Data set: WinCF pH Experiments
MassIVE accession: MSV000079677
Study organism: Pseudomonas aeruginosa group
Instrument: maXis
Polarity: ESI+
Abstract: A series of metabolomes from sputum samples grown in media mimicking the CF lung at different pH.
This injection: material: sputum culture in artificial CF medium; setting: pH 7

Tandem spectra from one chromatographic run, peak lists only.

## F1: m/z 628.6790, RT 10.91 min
102.0954|7%, 111.1485|8%, 118.1189|10%, 136.1252|8%, 157.9168|15%, 162.0989|8%, 166.1486|7%, 166.2126|8%,
171.1963|8%, 179.1583|7%, 271.1882|7%, 305.3437|10%, 313.3687|8%, 328.2526|7%, 333.2786|8%, 351.4074|10%,
352.3894|7%, 369.4223|16%, 396.3703|11%, 447.8626|8%, 492.6976|9%, 494.6943|8%, 496.7105|9%, 510.7068|12%,
511.7033|8%, 511.7888|8%, 521.7406|10%, 560.6706|100%, 560.7935|8%, 561.6719|77%, 561.7589|17%, 562.6759|14%,
593.6749|8%, 608.1541|8%, 625.5656|7%, 626.8496|11%

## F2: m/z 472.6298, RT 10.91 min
138.1788|9%, 148.0766|9%, 151.1919|10%, 212.2538|7%, 237.2969|11%, 274.3272|10%, 287.2794|9%, 287.3535|11%,
337.3670|12%, 338.3390|9%, 385.3453|8%, 412.4176|10%, 415.4108|7%, 430.3987|7%, 434.2556|9%, 465.7811|14%,
468.1747|9%, 469.3450|8%, 469.6514|17%, 470.0688|9%, 470.5168|100%, 470.7229|9%

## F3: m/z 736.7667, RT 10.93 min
120.9991|15%, 130.0889|15%, 164.0602|55%, 184.1288|100%, 185.1305|25%, 186.1337|17%, 208.1900|15%, 230.2274|10%,
239.1971|11%, 281.3301|11%, 283.3512|14%, 353.3353|10%, 438.6554|11%, 439.3370|13%, 489.6720|10%, 537.7437|10%,
538.7400|10%, 551.4957|24%, 552.4998|14%, 552.7849|10%, 575.6888|11%, 576.6807|10%, 577.7220|14%, 598.6598|12%,
599.6888|11%, 603.7122|13%, 607.5734|41%, 608.5783|30%, 608.6147|11%, 609.5930|12%, 663.6655|36%, 664.6717|17%,
692.7900|11%, 695.6501|14%, 721.3680|11%, 734.7880|21%

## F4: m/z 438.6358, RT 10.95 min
94.0931|83%, 98.9444|39%, 109.0980|89%, 113.1087|73%, 121.1354|73%, 169.2074|80%, 179.1827|86%, 186.2367|92%,
188.1680|61%, 254.2695|88%, 315.7991|47%, 363.9752|45%, 379.3866|73%, 380.2894|42%, 384.6870|100%, 407.9974|56%,
421.4796|50%, 426.7737|48%

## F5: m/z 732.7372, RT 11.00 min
109.1344|13%, 130.1255|12%, 184.1312|49%, 193.1621|10%, 196.9327|14%, 255.3080|14%, 261.3119|15%, 273.2891|12%,
311.3781|11%, 367.2989|9%, 464.5230|10%, 478.4623|9%, 495.4048|10%, 495.4465|10%, 496.7199|13%, 539.7570|12%,
551.5106|15%, 552.5031|11%, 560.6821|18%, 590.7172|12%, 607.5771|44%, 608.5789|12%, 608.6057|18%, 627.6930|9%,
660.7938|10%, 663.6620|30%, 663.7920|11%, 665.6732|13%, 683.0407|10%, 687.6559|85%, 688.6555|100%, 689.6484|15%,
689.6782|12%, 690.6844|11%, 692.8231|9%, 729.8904|9%

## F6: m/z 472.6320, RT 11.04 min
87.9858|43%, 95.1141|49%, 107.1218|76%, 132.1469|57%, 163.1947|48%, 171.1552|49%, 175.0684|75%, 183.1539|51%,
187.1767|42%, 215.2365|41%, 233.1840|43%, 273.8474|49%, 278.3368|67%, 341.3159|52%, 355.3374|45%, 360.3318|41%,
414.3469|41%, 426.4411|48%, 427.4065|43%, 430.4205|54%, 443.2936|43%, 444.2360|57%, 469.6640|100%, 469.6743|96%,
469.9279|63%, 470.0744|49%, 470.5314|44%, 470.6502|38%

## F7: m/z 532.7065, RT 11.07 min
95.1120|11%, 109.1456|15%, 120.9644|12%, 123.1520|11%, 124.1203|9%, 135.1622|13%, 144.1143|12%, 149.0995|9%,
165.1355|22%, 223.1628|13%, 257.2260|9%, 279.2792|12%, 280.3473|12%, 293.2990|11%, 359.1811|9%, 359.3319|9%,
360.7692|15%, 371.0447|9%, 431.5260|10%, 494.6821|15%, 513.5811|10%, 528.3423|9%, 529.5890|12%, 529.6309|9%,
529.7094|24%, 530.5335|10%, 530.6022|12%, 530.6525|9%, 530.6899|13%, 532.7068|100%

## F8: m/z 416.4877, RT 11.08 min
118.1010|4%, 135.0999|3%, 170.2172|3%, 184.0415|2%, 185.0082|3%, 188.1718|2%, 191.1312|3%, 203.1886|2%,
215.8484|2%, 227.9683|4%, 231.1187|2%, 278.2342|3%, 282.3512|3%, 298.7814|2%, 303.1995|3%, 312.2278|2%,
316.3442|4%, 319.8757|3%, 343.2603|2%, 347.3794|2%, 353.3592|2%, 362.0822|2%, 369.3014|3%, 370.2265|3%,
371.0608|4%, 371.2903|5%, 372.2604|2%, 389.4030|3%, 397.2329|4%, 414.1495|3%, 414.2344|4%, 414.3477|2%,
416.4860|100%

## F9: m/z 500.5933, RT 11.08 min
101.1321|9%, 112.1336|7%, 140.1394|8%, 147.1581|8%, 196.0714|8%, 213.1523|8%, 221.1554|7%, 226.2875|9%,
239.1817|10%, 240.3052|13%, 244.2970|7%, 253.2550|8%, 254.3159|8%, 258.3198|8%, 259.3208|7%, 263.1928|8%,
264.3002|7%, 272.1891|8%, 275.1028|8%, 357.1962|7%, 388.4503|8%, 437.1151|7%, 454.5001|8%, 455.4033|7%,
457.4377|8%, 480.5806|10%, 495.4553|8%, 497.7235|7%, 498.5582|13%, 498.5793|14%, 500.5930|100%

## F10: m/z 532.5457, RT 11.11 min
97.1020|16%, 124.0889|24%, 125.0878|12%, 133.0979|15%, 147.1144|13%, 178.1161|12%, 202.1226|15%, 212.1349|13%,
213.1059|12%, 220.9509|12%, 256.1770|12%, 258.2748|12%, 264.2509|16%, 268.3016|13%, 284.2998|12%, 309.2693|13%,
311.2722|16%, 319.2806|12%, 323.3570|12%, 337.2034|17%, 388.1924|16%, 400.3332|12%, 415.2614|11%, 448.4516|15%,
473.4675|13%, 477.3336|11%, 483.4114|12%, 485.4020|21%, 487.3880|16%, 489.4132|14%, 493.4364|11%, 494.5371|21%,
529.5560|15%, 530.5215|11%, 530.5663|26%, 532.5482|100%

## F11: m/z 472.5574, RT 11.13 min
104.9863|4%, 121.1249|4%, 122.1180|5%, 148.1143|5%, 176.1790|3%, 204.1413|3%, 233.1049|4%, 240.3015|3%,
242.1664|3%, 248.1395|3%, 249.1833|4%, 252.2745|3%, 278.1538|3%, 305.3244|4%, 307.2344|4%, 320.2767|4%,
325.2518|3%, 351.2053|4%, 354.7872|4%, 358.9407|4%, 361.9488|4%, 383.4268|4%, 401.2317|3%, 409.4606|4%,
415.5048|3%, 427.3600|4%, 430.0025|4%, 436.5322|3%, 445.3947|3%, 450.3423|4%, 465.8895|3%, 469.5181|3%,
470.4460|17%, 470.6525|3%, 472.5583|100%

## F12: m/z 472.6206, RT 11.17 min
105.0636|10%, 106.1034|9%, 122.1323|12%, 124.1221|9%, 125.1253|12%, 163.1581|9%, 167.1463|7%, 175.1882|8%,
207.1339|10%, 212.0151|10%, 231.2762|7%, 244.1804|11%, 289.2451|10%, 307.3525|13%, 313.2571|9%, 329.3350|11%,
339.1192|8%, 379.4441|10%, 383.4669|8%, 390.2513|8%, 423.4032|9%, 427.4588|7%, 469.4500|7%, 469.6642|25%,
470.2279|9%, 470.5130|100%

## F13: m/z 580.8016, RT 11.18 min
166.1607|33%, 199.1492|33%, 212.2236|35%, 265.3348|27%, 282.1948|35%, 307.3072|30%, 310.3178|34%, 415.8040|30%,
422.5119|28%, 465.7678|27%, 466.6660|28%, 478.6620|27%, 479.6715|56%, 482.6716|52%, 492.6844|100%, 494.7068|34%,
514.0527|29%, 520.7290|74%, 520.8091|42%, 521.7303|30%, 524.6810|31%, 524.7244|28%, 525.6867|43%, 538.7598|31%,
566.7045|27%, 578.6714|29%, 578.7507|63%, 578.8196|70%, 580.8064|49%

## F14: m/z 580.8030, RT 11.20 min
61.0354|27%, 124.1226|21%, 166.1870|19%, 200.1332|19%, 256.3058|27%, 258.0898|19%, 272.2458|25%, 293.3554|19%,
306.3681|24%, 312.3090|20%, 354.2749|21%, 365.4152|23%, 380.7712|19%, 478.6514|21%, 480.6509|20%, 482.6667|21%,
492.6850|100%, 493.7001|41%, 510.6935|28%, 520.7316|34%, 524.6878|35%, 525.7017|24%, 537.6392|22%, 539.7546|23%,
543.6743|19%, 561.7396|20%, 562.7503|20%, 563.7566|19%, 577.7264|19%, 578.8260|51%

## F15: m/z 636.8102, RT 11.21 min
113.1300|29%, 125.1068|33%, 130.1319|29%, 141.1417|28%, 144.1358|29%, 167.1904|31%, 189.2161|25%, 192.8542|28%,
253.2009|24%, 283.3542|43%, 302.2480|28%, 303.3100|31%, 331.2513|24%, 369.4521|28%, 377.4267|24%, 482.6641|39%,
483.6735|28%, 510.7067|62%, 520.7335|62%, 528.6213|24%, 592.6246|28%, 617.8123|25%, 634.7829|57%, 634.8959|100%

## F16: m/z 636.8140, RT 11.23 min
64.0333|40%, 98.1336|42%, 109.1337|42%, 138.1441|40%, 151.1873|44%, 227.2377|34%, 255.3061|36%, 264.2427|38%,
281.2351|35%, 283.3418|70%, 383.4376|41%, 393.4370|33%, 408.3600|42%, 417.4171|38%, 464.6509|54%, 478.6659|36%,
482.6700|42%, 504.6953|36%, 510.7061|100%, 511.7124|34%, 520.7348|63%, 574.6768|39%, 594.8246|35%, 600.7792|34%,
633.6227|34%, 634.7820|79%, 634.9019|66%

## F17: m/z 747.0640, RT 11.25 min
124.1189|28%, 125.1265|17%, 149.0250|12%, 151.1684|12%, 175.1503|14%, 184.1253|46%, 206.1984|14%, 305.3684|16%,
307.2752|13%, 371.3393|14%, 452.6517|20%, 460.4200|13%, 466.6739|49%, 467.6782|20%, 469.6720|14%, 482.6714|25%,
483.6920|13%, 506.7050|14%, 510.7077|24%, 511.5723|13%, 513.7015|13%, 522.7468|15%, 539.7781|14%, 551.6705|13%,
562.7034|13%, 602.0641|13%, 602.7067|13%, 605.7382|17%, 612.7408|13%, 619.6974|12%, 620.7086|13%, 620.7838|12%,
687.7957|13%, 744.0302|12%, 745.0492|38%, 747.0626|100%

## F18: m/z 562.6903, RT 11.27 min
117.1223|10%, 124.0776|12%, 124.1236|10%, 125.1184|15%, 125.1362|12%, 125.8845|11%, 133.1214|13%, 133.1558|10%,
149.0260|11%, 149.1036|13%, 152.2002|16%, 197.0397|12%, 203.2357|10%, 231.1922|10%, 272.2228|11%, 279.2778|11%,
372.2924|10%, 431.9411|10%, 432.4247|10%, 482.6768|10%, 507.7246|11%, 510.7083|26%, 522.8110|12%, 535.7595|10%,
559.6269|10%, 559.7853|10%, 560.6685|20%, 560.7633|11%, 562.6957|100%

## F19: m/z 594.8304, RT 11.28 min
110.1443|33%, 114.1250|30%, 115.1200|46%, 116.1261|39%, 132.0478|29%, 137.1729|28%, 155.1354|27%, 174.1924|27%,
231.2769|32%, 253.0583|27%, 281.3282|35%, 282.7104|27%, 285.3239|26%, 291.2447|26%, 310.3692|37%, 313.3658|48%,
322.3742|34%, 324.3470|26%, 324.3708|35%, 339.3625|28%, 341.3844|35%, 369.4057|27%, 467.1965|30%, 483.6951|30%,
492.6959|68%, 538.7560|29%, 539.7633|47%, 562.6889|26%, 579.7683|28%, 590.5145|27%, 591.7692|37%, 592.8328|45%,
592.8769|57%, 594.8309|100%

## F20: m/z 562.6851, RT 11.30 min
97.1049|8%, 105.1014|9%, 118.1222|11%, 121.1207|9%, 124.1304|22%, 151.1882|9%, 153.1428|9%, 194.1388|9%,
223.2319|8%, 236.8265|7%, 259.2843|8%, 262.3217|8%, 282.3516|14%, 391.8557|10%, 433.2665|9%, 463.1978|7%,
482.6615|7%, 496.6555|8%, 502.6103|9%, 504.6940|9%, 510.7177|8%, 520.7424|11%, 523.7000|8%, 524.7332|8%,
546.7349|10%, 559.5537|7%, 559.6413|7%, 559.7256|18%, 559.7630|15%, 560.6006|9%, 560.7399|10%, 562.6841|100%

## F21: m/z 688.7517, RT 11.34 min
122.1254|13%, 140.1873|13%, 143.1069|13%, 167.0863|15%, 185.1047|13%, 282.1076|20%, 292.3608|13%, 299.1644|13%,
300.1150|39%, 304.2508|13%, 324.8210|16%, 343.2812|14%, 349.2964|15%, 352.8351|12%, 355.1373|25%, 357.1363|16%,
358.1329|13%, 359.0975|25%, 359.1342|13%, 360.0928|26%, 361.0945|24%, 362.0870|26%, 387.4591|13%, 405.3687|13%,
429.1628|14%, 430.1779|14%, 431.1707|29%, 431.3407|13%, 479.0758|14%, 510.6640|14%, 619.6434|44%, 619.7275|20%,
685.5648|13%, 686.5878|21%, 686.7303|52%, 688.7514|100%

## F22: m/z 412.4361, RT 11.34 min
105.0925|7%, 119.1046|7%, 124.1195|9%, 125.0959|7%, 130.1193|6%, 131.0985|7%, 132.1294|8%, 133.1001|9%,
137.1184|7%, 137.1556|8%, 140.1708|5%, 149.0534|6%, 153.0801|9%, 158.1894|8%, 163.0287|6%, 163.1734|5%,
172.2034|5%, 173.1125|5%, 187.1307|5%, 201.2008|5%, 211.1828|5%, 212.1460|7%, 245.2210|4%, 256.2158|7%,
278.3313|5%, 279.1378|6%, 280.3482|5%, 299.2813|5%, 301.7730|4%, 327.2944|4%, 357.2703|4%, 369.3235|5%,
373.3959|6%, 410.6694|7%, 412.4343|100%

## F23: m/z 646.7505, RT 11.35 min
121.1147|12%, 124.1100|24%, 133.1115|11%, 139.1183|12%, 142.1074|10%, 167.1359|18%, 247.2144|11%, 252.3135|12%,
255.1794|12%, 264.3161|50%, 265.3240|16%, 280.3149|11%, 282.3313|12%, 283.2315|9%, 283.3419|10%, 295.3120|11%,
296.2898|10%, 302.3604|11%, 305.2330|15%, 308.3180|10%, 345.3100|13%, 395.4832|12%, 447.5095|10%, 513.2885|11%,
513.4957|12%, 605.4756|12%, 609.6310|15%, 628.7302|14%, 630.7207|10%, 630.7557|11%, 630.8505|12%, 643.6963|12%,
643.7566|14%, 644.7382|33%, 644.7808|12%, 646.7482|100%

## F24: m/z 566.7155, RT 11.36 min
133.1081|44%, 142.9676|41%, 149.0497|34%, 156.1984|41%, 158.9960|39%, 175.1805|36%, 183.1200|38%, 185.0296|34%,
236.2756|33%, 240.3019|54%, 248.2843|35%, 255.3189|41%, 256.3031|100%, 260.8343|36%, 264.3076|34%, 266.3307|40%,
276.3245|44%, 282.3240|77%, 284.3398|83%, 285.3505|39%, 286.3532|61%, 300.3474|34%, 301.1991|39%, 372.2384|46%,
458.4264|34%, 471.1768|36%, 508.6735|71%, 520.6678|66%, 520.7471|34%, 521.6636|56%, 526.7663|36%, 548.6714|63%,
564.6085|59%, 564.6405|39%, 564.7048|67%, 566.7200|69%

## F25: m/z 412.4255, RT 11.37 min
111.1352|7%, 118.1026|7%, 119.1060|7%, 120.9409|5%, 137.1521|8%, 140.1742|6%, 141.1668|6%, 145.1245|7%,
150.1072|6%, 158.1797|8%, 159.1798|7%, 161.1187|8%, 176.1976|6%, 183.1711|6%, 186.2165|15%, 188.0570|5%,
190.1758|7%, 197.1080|6%, 210.2539|7%, 219.2051|5%, 232.2535|5%, 242.2816|8%, 256.3173|6%, 301.1922|8%,
342.3152|5%, 347.0394|6%, 349.3951|6%, 369.2566|6%, 388.9139|5%, 395.2357|5%, 397.7494|7%, 409.8051|5%,
410.2882|6%, 410.5022|22%, 410.9166|7%, 412.4260|100%

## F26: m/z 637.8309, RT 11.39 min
95.1128|31%, 107.1205|31%, 123.1597|30%, 132.9122|29%, 135.1555|35%, 148.1409|39%, 166.1860|30%, 213.1866|31%,
232.0939|31%, 267.2794|31%, 289.3414|31%, 313.3717|29%, 341.4155|62%, 395.4405|31%, 436.4957|35%, 464.4564|32%,
466.6881|37%, 467.6772|34%, 483.6938|30%, 496.6068|31%, 538.7482|32%, 579.6053|32%, 582.7968|72%, 583.8106|31%,
589.7922|29%, 618.8213|56%, 632.6815|31%, 634.7863|49%, 634.9228|100%, 635.5302|30%, 635.8185|33%, 635.9301|41%

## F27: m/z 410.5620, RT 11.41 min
109.1337|12%, 123.1527|8%, 125.1107|12%, 132.1405|14%, 144.1628|14%, 158.2016|100%, 159.2071|22%, 171.9813|16%,
172.2187|11%, 173.2168|12%, 186.2403|25%, 189.0944|7%, 215.1207|14%, 217.1404|13%, 230.1558|6%, 231.1885|10%,
255.1431|10%, 273.2960|7%, 300.8908|8%, 337.1208|14%, 369.3673|15%, 393.3742|6%, 395.6606|6%, 408.8990|12%

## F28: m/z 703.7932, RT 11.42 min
113.1134|5%, 119.1200|7%, 121.0109|7%, 124.1275|7%, 125.0151|8%, 125.0440|5%, 125.1330|6%, 132.1428|6%,
163.1267|5%, 164.0523|6%, 174.2046|5%, 177.1647|5%, 181.1609|6%, 182.1443|6%, 184.1285|100%, 185.1402|7%,
205.2038|5%, 234.2061|6%, 273.3091|6%, 282.2121|6%, 308.2115|5%, 369.4247|5%, 377.4659|5%, 431.6604|5%,
466.6788|18%, 467.6851|6%, 511.7257|8%, 544.7111|6%, 565.7350|5%, 622.2958|6%, 700.8558|5%, 700.8966|8%,
701.1746|5%, 701.8467|7%, 701.9132|5%, 703.7855|13%

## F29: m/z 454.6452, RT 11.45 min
100.9217|2%, 142.1097|1%, 186.1777|2%, 189.0916|2%, 222.0014|1%, 227.2636|1%, 241.1300|1%, 277.3409|2%,
313.1921|2%, 313.6708|2%, 356.8857|2%, 440.7054|1%, 447.9139|1%, 452.6655|100%

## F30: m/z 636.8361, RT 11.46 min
95.1158|35%, 111.1529|30%, 125.1056|32%, 133.1189|39%, 135.0354|33%, 147.1641|33%, 152.1180|45%, 198.1903|31%,
223.2621|31%, 223.8180|36%, 224.0679|31%, 309.1240|33%, 337.3749|65%, 352.2996|39%, 466.6894|79%, 467.6911|37%,
482.6815|46%, 484.6866|32%, 510.7178|100%, 511.7227|52%, 520.7567|58%, 534.7559|36%, 552.6497|31%, 601.7606|31%,
618.8191|95%, 619.8179|36%, 633.8842|38%, 634.7928|87%, 634.9243|77%

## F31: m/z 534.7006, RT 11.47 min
109.1373|20%, 125.1253|18%, 148.8403|18%, 154.0688|19%, 219.1402|19%, 231.2824|18%, 270.3235|17%, 410.1359|17%,
480.4415|17%, 492.7134|20%, 520.7462|68%, 531.7238|20%, 532.6484|17%, 532.7178|100%

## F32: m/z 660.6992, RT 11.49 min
123.1368|12%, 124.1071|14%, 132.1256|10%, 166.1278|10%, 167.1286|12%, 167.1620|11%, 176.1497|13%, 205.1309|11%,
235.2102|11%, 245.2701|12%, 252.3095|11%, 253.1913|13%, 256.3008|11%, 264.3046|10%, 269.1765|10%, 272.3364|15%,
280.3436|11%, 295.3480|12%, 314.3284|12%, 315.3407|13%, 317.3668|12%, 340.3348|10%, 346.9757|12%, 466.7115|14%,
489.4565|16%, 503.2348|12%, 533.6406|10%, 543.7917|15%, 607.4902|16%, 612.5328|10%, 613.6650|11%, 657.7085|10%,
658.6396|10%, 658.7155|79%, 658.8386|11%, 660.6987|100%

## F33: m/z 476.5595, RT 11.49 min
120.0786|12%, 138.1757|11%, 195.1365|11%, 198.8951|11%, 207.2175|6%, 210.2534|14%, 224.2312|11%, 225.2326|9%,
253.2736|8%, 258.7158|6%, 261.1388|16%, 280.3103|7%, 284.3454|16%, 294.7026|18%, 308.3791|10%, 335.1433|9%,
342.3770|7%, 401.3766|8%, 409.3697|12%, 409.6835|7%, 411.1736|9%, 418.1324|10%, 419.4179|7%, 429.3431|13%,
431.3740|9%, 431.4153|8%, 444.4950|17%, 473.4743|10%, 473.5606|19%, 474.4308|7%, 474.5504|8%, 474.5740|10%,
476.5569|100%

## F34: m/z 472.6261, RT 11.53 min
105.0626|35%, 109.1341|35%, 113.1476|48%, 116.1062|27%, 120.1140|40%, 123.1507|45%, 124.0503|40%, 124.1212|40%,
148.1357|34%, 153.1795|31%, 166.1444|34%, 193.0625|25%, 242.2200|24%, 245.2058|29%, 301.2345|25%, 358.4279|47%,
380.3934|25%, 383.4084|24%, 408.3299|35%, 427.4342|33%, 429.4548|25%, 445.4508|18%, 468.6818|46%, 469.6811|100%,
470.5516|21%, 470.6567|62%, 470.7457|30%

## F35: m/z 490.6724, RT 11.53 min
109.1299|71%, 163.0455|65%, 163.1445|84%, 193.1343|59%, 195.1815|69%, 209.2559|56%, 236.2331|73%, 241.1537|67%,
247.1585|88%, 263.2366|56%, 312.3390|76%, 403.2916|65%, 442.5017|57%, 445.4743|72%, 459.7123|60%, 476.1444|95%,
488.4568|53%, 488.5886|100%, 488.6636|59%, 489.1249|61%

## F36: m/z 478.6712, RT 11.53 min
111.1454|26%, 149.0202|14%, 149.0858|14%, 194.2106|13%, 205.0582|12%, 205.1920|13%, 216.9905|11%, 219.1277|14%,
219.2455|13%, 223.2257|16%, 255.1676|14%, 299.2777|15%, 305.1914|16%, 413.4197|13%, 426.7029|13%, 432.8564|14%,
460.3178|12%, 464.3661|16%, 464.6550|100%, 473.4063|16%, 476.5436|12%, 478.6761|29%

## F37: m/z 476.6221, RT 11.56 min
111.1473|76%, 123.1505|68%, 124.1232|62%, 135.0404|71%, 135.1536|68%, 147.1065|80%, 166.1442|100%, 181.1845|49%,
195.1562|71%, 204.2331|77%, 238.2845|65%, 252.2980|66%, 277.3024|62%, 285.3184|57%, 334.8920|62%, 346.3803|73%,
403.1069|57%, 409.4026|61%, 421.4168|49%, 430.4926|72%, 432.4422|46%, 433.3895|61%, 438.4652|48%, 459.5582|53%,
473.5746|51%, 474.5789|54%

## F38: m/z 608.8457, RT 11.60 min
151.1922|20%, 166.1461|23%, 169.2148|21%, 197.2497|19%, 204.2380|22%, 212.7579|25%, 239.0300|26%, 274.8569|22%,
278.9326|21%, 282.0158|19%, 283.3427|43%, 307.2006|26%, 322.1137|22%, 323.3531|23%, 383.1339|22%, 493.6882|32%,
494.6826|19%, 494.7180|19%, 520.7335|100%, 521.7303|45%, 522.7422|34%, 538.7692|25%, 551.7146|19%, 564.8439|19%,
578.7301|21%, 590.7933|59%, 591.7997|21%, 605.5494|20%, 606.8372|23%, 608.8425|41%

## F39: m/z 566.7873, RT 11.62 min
112.1515|28%, 163.1595|23%, 201.1282|25%, 225.2290|25%, 280.3167|27%, 295.3598|23%, 313.3618|28%, 397.2729|23%,
432.2108|28%, 482.6733|24%, 506.7366|26%, 510.7132|100%, 511.7212|38%, 512.7101|24%, 520.7287|70%, 521.6669|24%,
522.7463|23%, 546.7499|24%, 549.4860|28%, 563.6152|33%, 563.7075|37%, 564.7653|37%, 564.8156|33%, 566.7896|55%

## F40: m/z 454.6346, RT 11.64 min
105.1001|8%, 112.1441|7%, 167.1287|8%, 206.2516|9%, 261.0627|7%, 321.8469|7%, 336.7022|7%, 374.1061|8%,
395.4875|8%, 413.3987|10%, 443.9660|8%, 446.9117|8%, 452.0455|7%, 452.6519|100%
